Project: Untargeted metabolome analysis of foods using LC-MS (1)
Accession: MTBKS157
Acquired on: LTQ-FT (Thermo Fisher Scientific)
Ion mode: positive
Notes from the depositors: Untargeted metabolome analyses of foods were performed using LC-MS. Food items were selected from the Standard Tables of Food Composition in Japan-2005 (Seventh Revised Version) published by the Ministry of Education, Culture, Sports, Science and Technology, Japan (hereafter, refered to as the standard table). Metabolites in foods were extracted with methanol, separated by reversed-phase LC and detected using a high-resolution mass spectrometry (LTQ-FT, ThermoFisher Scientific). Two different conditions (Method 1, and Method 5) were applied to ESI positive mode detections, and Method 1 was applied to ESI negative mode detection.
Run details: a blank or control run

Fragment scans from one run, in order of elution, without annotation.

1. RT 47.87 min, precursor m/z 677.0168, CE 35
413.1782/14.9
479.3177/100.0
539.7939/72.9
548.9659/8.9
580.9150/63.5
629.0914/21.3
630.7498/32.4
635.0737/9.9
641.0130/27.1
659.2916/24.3

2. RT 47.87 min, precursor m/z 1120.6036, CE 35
297.1718/10.8
599.4277/30.9
611.1521/24.3
666.2179/11.4
678.4916/18.6
828.9949/44.3
989.8241/31.8
991.7312/100.0

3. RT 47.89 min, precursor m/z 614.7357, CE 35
249.0170/4.4
326.2123/26.7
331.8433/34.9
342.8439/11.3
484.2281/2.4
529.8039/7.6
531.7719/17.5
535.2667/33.3
543.2450/7.8
566.1192/44.7
568.1198/7.4
572.0833/9.8
577.2300/10.9
579.2330/9.6
585.9153/15.7
590.2262/5.7
596.6160/100.0
597.3315/18.6
598.2985/16.8
612.7944/8.3

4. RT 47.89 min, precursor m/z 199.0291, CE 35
71.0826/6.3
82.0651/4.8
93.0798/19.8
94.0509/22.9
109.0059/6.6
111.0887/36.6
118.8892/16.7
121.0296/68.8
121.9145/14.3
123.8880/20.1
125.8597/10.0
135.1278/33.0
136.0777/51.4
139.0014/9.1
140.1334/5.4
153.1809/45.8
157.8792/61.9
180.9546/100.0

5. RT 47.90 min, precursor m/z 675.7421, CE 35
262.0449/8.4
506.9306/10.0
569.5461/88.5
577.0329/85.3
584.7651/33.0
590.1453/70.9
591.1884/44.6
612.0936/98.3
631.7496/17.6
637.9351/52.4
645.7267/100.0
650.9842/9.2
657.3307/85.2
658.3019/37.5

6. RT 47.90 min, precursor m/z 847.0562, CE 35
368.8074/9.6
703.2421/67.9
808.9368/33.3
810.0857/41.7
816.2582/100.0
838.3751/55.3

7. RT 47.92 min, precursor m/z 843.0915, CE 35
240.8318/20.8
366.9538/34.0
565.3135/100.0
682.9885/19.3
689.6868/17.1
826.1810/19.2

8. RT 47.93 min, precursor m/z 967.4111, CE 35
661.4380/30.6
807.6954/100.0
814.7258/41.6
816.4045/20.2
876.7868/53.2
930.7985/5.7
943.7462/28.7
949.8083/9.1
958.9319/23.4

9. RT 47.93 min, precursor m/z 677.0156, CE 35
277.2701/100.0
620.7876/22.6
633.2836/21.6
648.6359/16.7
658.9001/31.2

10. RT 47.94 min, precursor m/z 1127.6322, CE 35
443.1367/100.0
911.8318/17.8
1082.8889/11.6

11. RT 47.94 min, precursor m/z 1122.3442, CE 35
567.5128/8.6
654.3071/5.7
663.0874/8.4
666.1699/12.1
759.1213/3.7
765.9200/8.3
778.2560/2.1
790.3067/5.9
856.8833/1.9
858.1227/8.1
870.1857/4.3
878.1802/30.1
879.1906/14.1
880.2417/9.0
890.1897/31.9
891.2788/13.9
970.1460/1.9
990.1628/100.0
991.0725/5.8
997.9072/4.9

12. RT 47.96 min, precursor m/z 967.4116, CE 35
638.0002/15.0
670.4951/19.2
809.7192/6.2
829.9369/46.1
859.2008/72.2
890.8779/100.0
948.6850/10.4

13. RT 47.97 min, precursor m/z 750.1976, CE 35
414.3051/13.1
423.8535/25.3
428.1321/37.8
448.3499/7.3
618.0126/22.9
628.5813/74.3
658.0469/16.8
714.3813/100.0
720.1735/10.2
731.4306/75.2
733.8868/5.9

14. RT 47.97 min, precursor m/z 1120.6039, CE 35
395.2803/9.4
635.0975/23.7
666.3743/40.3
863.3376/33.7
878.4083/20.0
890.4028/27.9
990.2592/100.0
1090.2643/13.4

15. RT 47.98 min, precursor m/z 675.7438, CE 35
611.6936/49.6
613.0300/18.2
639.2484/14.2
648.0059/100.0

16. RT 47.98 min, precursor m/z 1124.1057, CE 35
663.3861/100.0
879.3105/31.4
891.3685/33.9
896.2821/26.5

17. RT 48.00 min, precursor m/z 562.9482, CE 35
398.0863/35.1
492.6786/100.0
545.3581/88.9

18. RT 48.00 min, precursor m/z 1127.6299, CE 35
1069.5096/23.3
1094.0336/30.7
1115.0127/100.0

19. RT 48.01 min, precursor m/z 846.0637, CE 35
363.1473/7.7
538.6265/25.5
740.3644/100.0
764.9517/37.6
789.9243/85.9
815.1680/33.9

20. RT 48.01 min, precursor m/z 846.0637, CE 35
339.7916/24.3
385.1902/17.3
570.4943/28.3
719.0193/8.3
721.5641/100.0
747.1219/10.0
776.1096/71.4
788.7343/52.6
796.2713/12.9
810.0356/43.0
827.0366/87.4
831.8194/26.3

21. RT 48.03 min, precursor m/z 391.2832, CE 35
118.1359/5.6
139.0495/4.8
149.0526/72.7
149.9565/22.0
157.0923/5.0
166.9906/31.6
167.8887/39.4
171.0610/8.8
182.9018/18.8
185.0690/6.7
228.2311/7.7
243.2774/5.6
253.2559/5.7
256.9469/18.2
261.8359/24.3
280.1456/100.0
283.1010/9.7
310.9927/14.9
320.2468/7.6
325.1676/7.8
346.2037/17.8
350.3731/16.4
351.2378/8.6
356.3403/64.7
357.0596/37.2
373.2045/10.7
374.2402/32.3
375.1727/17.0

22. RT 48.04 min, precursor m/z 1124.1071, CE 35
321.6978/12.2
525.0204/67.9
651.5119/47.8
968.3052/100.0
973.5608/38.3
991.7787/44.1
1014.9115/52.8
1052.6930/12.1
1106.1006/99.2

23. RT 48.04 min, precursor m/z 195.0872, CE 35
88.0280/1.2
88.8715/2.8
111.1295/1.7
117.9042/3.9
122.8845/1.1
127.0002/1.3
132.9814/8.4
134.0945/1.3
138.0352/100.0
139.0909/1.3
149.1377/8.4
150.9664/13.8
153.9317/8.3
163.0997/3.2
171.8263/2.5
173.9603/2.2
177.0752/16.4

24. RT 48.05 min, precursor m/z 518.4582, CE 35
222.2224/19.2
349.3667/14.9
355.3325/5.7
367.3353/26.1
396.9864/13.5
411.1846/100.0
451.0750/5.7
455.9885/11.8
473.1146/9.0
474.3830/17.2
476.9138/14.9
482.3077/14.1
485.4052/21.5
495.2009/9.8
500.1858/25.1
503.7189/15.4

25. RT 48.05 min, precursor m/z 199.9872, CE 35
92.8690/2.0
94.9941/1.8
106.0074/3.0
159.0112/100.0
164.0685/1.3

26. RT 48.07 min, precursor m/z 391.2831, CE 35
123.1389/13.6
142.9821/2.1
149.0275/79.0
149.9438/100.0
165.0140/3.0
166.9709/40.9
168.0253/23.9
197.1228/3.0
239.2336/5.7
252.9745/4.7
258.2600/2.8
279.0041/78.7
280.0688/74.8
285.2072/2.2
297.0056/2.4
299.0306/4.5
304.1760/5.6
308.1136/3.1
329.1993/22.8
331.8547/5.9
337.1039/15.9
350.1759/6.1
351.2354/8.4
357.2558/17.2
361.2076/10.9
374.1279/40.8
375.0423/12.7
377.8664/21.4

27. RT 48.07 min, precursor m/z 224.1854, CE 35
150.0354/1.1
156.1802/1.5
165.0189/1.4
166.1229/1.1
178.0389/4.3
180.0155/1.5
182.9272/100.0
195.9271/3.1
200.8741/7.5
206.8959/60.0
207.8828/5.4

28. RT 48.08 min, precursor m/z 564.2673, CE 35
180.8785/53.7
216.2552/14.4
234.2628/47.2
249.7638/7.3
328.2839/59.7
347.9648/14.5
387.9148/22.6
423.8983/60.3
453.4036/55.6
491.0103/32.7
491.9207/12.4
517.9398/21.6
522.5977/100.0
523.6614/15.4
527.2377/55.6
545.9681/30.7
547.3561/59.1
548.2175/26.6
555.2766/28.6

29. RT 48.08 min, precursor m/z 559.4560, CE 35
309.8020/18.7
502.0271/8.3
511.1055/6.3
522.6613/4.5
523.8349/25.9
544.8815/100.0
550.7411/16.1

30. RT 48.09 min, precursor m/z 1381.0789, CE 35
909.2507/19.6
1067.0319/100.0
1364.1741/48.6

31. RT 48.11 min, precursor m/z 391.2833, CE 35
148.9829/100.0
150.0263/6.2
167.0351/38.1
214.9749/15.8
222.2356/8.3
256.1101/4.7
257.0633/2.0
260.1284/4.2
261.7502/24.8
264.9007/5.1
266.9113/6.0
279.0363/52.1
280.0098/51.5
289.1051/3.7
307.2563/7.0
310.0026/3.5
310.9599/2.9
312.1205/16.6
329.1269/6.9
343.2977/12.4
347.1983/35.4
354.2670/8.5
357.2682/10.8
368.6640/10.5
369.8077/8.7
374.1736/29.9
374.9623/11.4
382.1566/5.1

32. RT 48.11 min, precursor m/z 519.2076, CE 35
249.1601/4.4
271.2682/11.6
281.2919/18.4
327.3371/13.6
386.8329/12.9
426.3332/35.2
450.2193/5.1
461.1691/19.4
472.3615/7.3
475.4219/5.0
476.4596/12.8
482.9745/7.0
487.4330/27.5
500.9041/100.0
501.8011/28.4
503.1358/26.9
510.6237/15.1

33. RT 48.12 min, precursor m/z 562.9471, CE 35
267.3023/25.1
312.1056/95.3
387.2849/26.9
438.2018/54.7
472.8094/36.8
481.9451/25.2
500.2156/26.0
506.2728/100.0
509.0190/55.8
514.5633/99.6
516.0594/36.1
534.7686/9.9
554.4945/86.6

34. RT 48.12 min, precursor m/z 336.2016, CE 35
123.0585/22.6
158.9421/21.9
169.0078/72.1
173.0727/19.0
185.0633/28.7
197.1224/5.2
199.1856/13.2
201.1536/7.2
212.8256/3.5
214.9020/2.8
235.9121/6.6
242.9055/30.7
267.2586/5.6
272.9461/17.8
287.1896/32.5
290.2431/40.0
291.2617/11.8
294.8270/10.0
301.1583/52.1
304.2164/5.6
318.2550/100.0
319.0378/18.1
326.8097/61.9

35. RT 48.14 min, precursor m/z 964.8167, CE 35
549.8950/70.6
741.4155/16.0
742.0897/32.2
903.9269/32.0
932.8077/100.0
946.0722/28.6

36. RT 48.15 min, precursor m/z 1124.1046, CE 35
343.1636/21.5
933.4425/67.0
940.9506/76.5
951.0355/18.8
1041.4941/14.4
1076.2783/100.0

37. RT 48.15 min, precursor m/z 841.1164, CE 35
258.9299/46.2
585.4601/52.3
716.9817/12.1
742.7509/54.9
745.0947/74.4
768.9960/43.8
774.0278/100.0
789.9661/61.2
796.9222/9.4
799.7241/51.4
800.9453/24.8
805.0299/37.8
814.2562/89.6
819.1354/42.6
826.6339/76.9

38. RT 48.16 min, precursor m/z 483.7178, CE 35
190.0783/35.8
289.1418/5.3
381.1814/6.3
385.2400/16.3
416.9265/18.2
429.3506/33.5
442.1259/56.5
442.9652/19.8
447.2312/13.4
459.9760/37.7
460.9171/19.8
461.7550/11.9
465.1127/100.0
466.3643/75.0
474.8138/43.3

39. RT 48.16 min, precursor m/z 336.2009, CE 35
101.1306/9.7
123.0619/33.0
128.9831/9.3
133.0203/5.5
137.0286/3.8
139.0301/6.0
140.9570/15.6
168.9835/39.4
179.1538/3.4
186.1031/22.1
197.8922/13.1
201.0559/11.7
220.0179/4.2
228.1913/4.6
247.1152/4.6
251.2103/16.3
255.9883/5.5
273.1429/19.2
282.1596/3.4
286.2339/8.9
292.0246/9.5
294.3001/12.3
295.1579/11.3
297.3017/4.7
300.9774/100.0
305.2937/37.2
319.3607/45.0
320.9826/6.2

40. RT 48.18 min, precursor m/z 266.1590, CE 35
123.1136/1.3
136.0229/3.7
157.0112/2.1
182.1824/4.8
187.0296/1.9
194.1116/1.6
206.1445/5.6
217.0529/2.8
219.9165/5.4
221.9966/1.9
224.9461/3.9
230.2166/32.9
234.9238/2.8
237.1998/12.5
237.8898/2.6
242.9871/11.2
248.1596/66.5
249.1072/100.0
251.1238/6.8

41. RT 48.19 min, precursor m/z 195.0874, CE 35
96.9854/2.9
108.9530/4.1
109.9545/10.9
112.9260/1.4
124.0951/1.6
125.0305/3.7
132.9706/9.0
138.0164/100.0
138.9952/2.0
148.8970/3.9
149.9063/2.1
150.9434/4.8
152.9986/3.2
153.8538/16.7
163.0052/2.6
166.0438/5.8
166.9882/1.4
171.8147/2.6
173.9315/3.0
177.0195/28.7
177.9115/3.9
182.9484/4.0

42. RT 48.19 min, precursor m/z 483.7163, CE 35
247.8609/100.0
436.8065/43.2
448.3714/99.1
466.5362/42.4
474.0388/56.2

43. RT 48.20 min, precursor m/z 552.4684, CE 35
185.9928/21.7
243.0713/12.3
294.0432/14.7
382.1785/10.1
410.2908/10.8
435.8677/13.8
493.7612/17.0
494.5021/29.8
495.9438/31.4
507.2256/17.8
508.0402/14.6
509.5873/19.9
510.5150/100.0
522.9593/25.1
534.0051/66.1
543.5616/41.4

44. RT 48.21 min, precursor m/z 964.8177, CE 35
500.3124/68.4
904.5977/100.0
926.5507/42.9

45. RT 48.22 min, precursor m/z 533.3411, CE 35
207.1991/11.3
273.7079/18.2
310.1021/3.0
310.7280/4.9
339.8547/17.5
436.9595/4.5
476.6682/1.8
480.2323/7.3
480.8340/24.2
486.4240/4.7
489.4072/11.2
491.7075/3.5
493.7001/3.0
497.0595/12.1
502.9788/7.1
515.0089/8.2
516.1656/100.0
516.8669/8.4
525.0384/3.2

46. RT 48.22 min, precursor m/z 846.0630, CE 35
625.6893/100.0
691.8184/15.1
749.0833/39.4
800.3856/22.4
825.6118/33.9
827.7739/74.5
829.1495/60.7
846.0704/8.1

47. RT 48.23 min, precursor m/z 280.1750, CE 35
126.8955/4.4
149.0354/12.9
150.0582/3.3
167.0233/1.9
204.7996/40.1
205.8851/100.0
207.9831/10.0
224.0281/5.8
239.0162/7.0
244.2327/5.6
244.8756/11.5
248.9955/63.7
253.1089/11.4
256.8228/8.7
262.0163/46.7
263.0664/8.9
263.7319/5.1
265.2014/6.8

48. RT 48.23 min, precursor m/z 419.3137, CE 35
126.8471/15.8
201.1633/11.4
267.3224/28.7
274.8974/39.7
293.0801/26.7
358.9431/42.0
373.1425/42.5
377.9616/10.7
379.0840/7.8
384.2249/9.9
401.4536/40.1
402.1373/25.7
406.2271/100.0

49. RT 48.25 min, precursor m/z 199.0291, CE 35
78.9092/13.2
81.0128/24.7
82.9292/20.0
83.9101/7.0
85.9079/20.4
88.1161/9.1
94.9199/26.0
95.9891/3.9
97.8878/7.2
100.0955/16.6
100.9693/4.8
108.9181/3.8
114.0483/4.3
121.0784/5.4
122.9129/13.0
124.9424/5.0
128.1523/3.6
138.9059/7.9
153.1548/7.0
153.9836/3.8
155.1527/10.2
156.9332/19.8
157.9579/66.6
163.0766/10.6
163.9290/7.4
170.9424/6.5
181.0573/100.0
190.8334/5.8

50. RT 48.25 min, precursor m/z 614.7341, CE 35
259.9327/15.3
524.2628/24.6
533.7530/15.2
543.5228/19.9
552.0594/8.0
555.9893/8.3
568.9055/5.3
573.2703/2.2
576.1683/34.6
578.2109/21.9
579.4063/43.9
588.8795/10.8
595.9333/31.6
596.7966/100.0
597.4938/13.0
599.9179/48.8
606.8950/11.4

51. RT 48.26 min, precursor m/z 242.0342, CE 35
84.9838/17.1
140.1111/20.9
144.0507/38.3
153.1050/12.9
163.0991/27.1
174.1092/46.5
180.0366/28.5
183.1005/100.0
198.1318/22.3
213.9074/52.3
219.2655/47.3
224.2722/53.2
226.1429/26.9
